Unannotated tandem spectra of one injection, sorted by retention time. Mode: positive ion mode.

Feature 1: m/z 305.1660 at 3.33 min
84.076:30 86.091:25 110.065:4 120.079:16 129.099:100 173.127:27 174.129:6 181.095:5 184.105:14 209.089:16 210.094:5 226.120:19 227.100:5 244.129:9 262.141:7 277.151:9 294.192:4

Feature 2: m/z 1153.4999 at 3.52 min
213.159:7 244.133:13 294.146:12 416.174:7 432.139:20 517.188:8 529.264:7 625.249:7 630.191:7 644.293:24 645.288:7 648.210:8 713.309:7 731.325:16 739.285:17 842.350:14 860.362:23 941.348:27 988.423:24 989.412:13 1136.472:7 1153.505:100

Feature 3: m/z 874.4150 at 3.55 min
70.060:7 86.093:9 185.091:5 213.089:27 258.152:6 284.125:30 285.124:6 286.142:8 326.099:9 343.128:8 355.161:12 383.193:8 401.204:100 402.208:23 411.194:6 438.197:5 456.210:15 474.222:7 502.250:12 503.257:8 757.335:6 874.415:7

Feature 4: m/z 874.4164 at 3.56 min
70.059:21 86.091:15 198.125:7 213.086:17 226.118:7 229.079:9 244.129:7 284.123:27 285.128:14 286.138:9 304.148:7 314.140:8 326.102:9 343.125:14 355.162:13 385.172:7 401.206:100 402.210:11 411.175:7 456.207:11 502.253:8 553.259:8

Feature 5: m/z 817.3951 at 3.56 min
70.060:12 171.075:10 199.105:10 201.124:30 213.086:41 227.101:9 229.117:21 284.124:52 285.128:15 298.139:18 299.142:9 302.136:25 304.151:10 314.136:12 316.147:10 399.190:15 401.203:100 402.207:18 403.185:66 404.186:13 502.253:10 553.259:8

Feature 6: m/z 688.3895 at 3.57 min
155.078:10 171.110:19 173.087:18 181.091:15 185.090:22 187.142:38 189.121:14 199.107:34 215.138:38 216.129:10 252.137:17 268.127:12 270.145:31 286.142:29 290.172:12 302.168:17 339.164:14 387.223:100 388.231:20 456.247:13 474.254:26 571.318:11

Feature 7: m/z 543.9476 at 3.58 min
70.060:31 84.040:13 101.067:14 110.066:23 115.083:11 132.077:10 146.057:29 159.089:29 183.146:16 188.069:100 189.072:12 205.096:15 226.119:17 255.108:32 272.136:12 353.202:11 358.685:11 367.197:25 465.759:16 479.752:12 530.276:35 530.779:22

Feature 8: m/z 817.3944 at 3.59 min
70.060:5 185.090:10 187.069:5 201.123:23 213.086:40 214.091:6 229.119:15 284.123:38 298.140:14 299.145:7 304.153:6 316.150:8 365.147:5 383.198:11 399.189:15 401.204:100 402.206:19 403.204:5 502.250:10 682.307:6 758.402:6 815.413:28

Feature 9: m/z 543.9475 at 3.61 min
70.060:47 84.039:29 101.068:17 110.067:23 146.057:30 159.090:39 188.069:100 189.070:19 205.095:19 226.120:23 255.108:48 272.135:17 353.200:18 358.683:18 367.197:23 415.728:13 457.248:16 465.755:14 472.767:16 479.752:14 530.277:33 530.776:15

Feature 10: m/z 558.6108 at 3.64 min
70.060:56 84.040:28 86.092:16 101.067:29 110.068:35 115.084:18 146.058:28 159.091:23 188.069:100 201.122:40 205.096:21 226.115:17 255.110:50 353.201:28 367.198:19 479.751:19 480.255:17 530.277:27 535.767:17 544.275:35 544.777:23 554.302:20

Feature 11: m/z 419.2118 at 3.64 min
70.060:23 84.039:48 86.091:13 88.037:20 101.068:13 110.067:54 115.048:12 115.083:13 118.063:12 130.061:12 132.078:25 144.077:16 146.058:46 159.090:42 188.070:100 189.074:14 226.117:22 255.109:35 344.687:15 358.684:12 367.198:23 415.724:12

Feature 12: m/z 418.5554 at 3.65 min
70.060:45 84.039:45 110.068:47 115.083:23 118.062:12 129.098:14 132.078:19 144.076:19 146.058:50 159.089:29 188.070:100 189.072:16 205.097:13 226.119:15 241.153:11 255.108:34 272.135:9 325.206:9 353.197:10 367.195:26 367.702:10 415.722:12

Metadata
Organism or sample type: Homo sapiens
Instrument: maXis
Method: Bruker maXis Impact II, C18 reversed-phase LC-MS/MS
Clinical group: cystic fibrosis
Material: sputum
Extract: ethyl acetate and methanol
Study: Longitudinal CF Sputum Samples
Tags: Cystic Fibrosis
MassIVE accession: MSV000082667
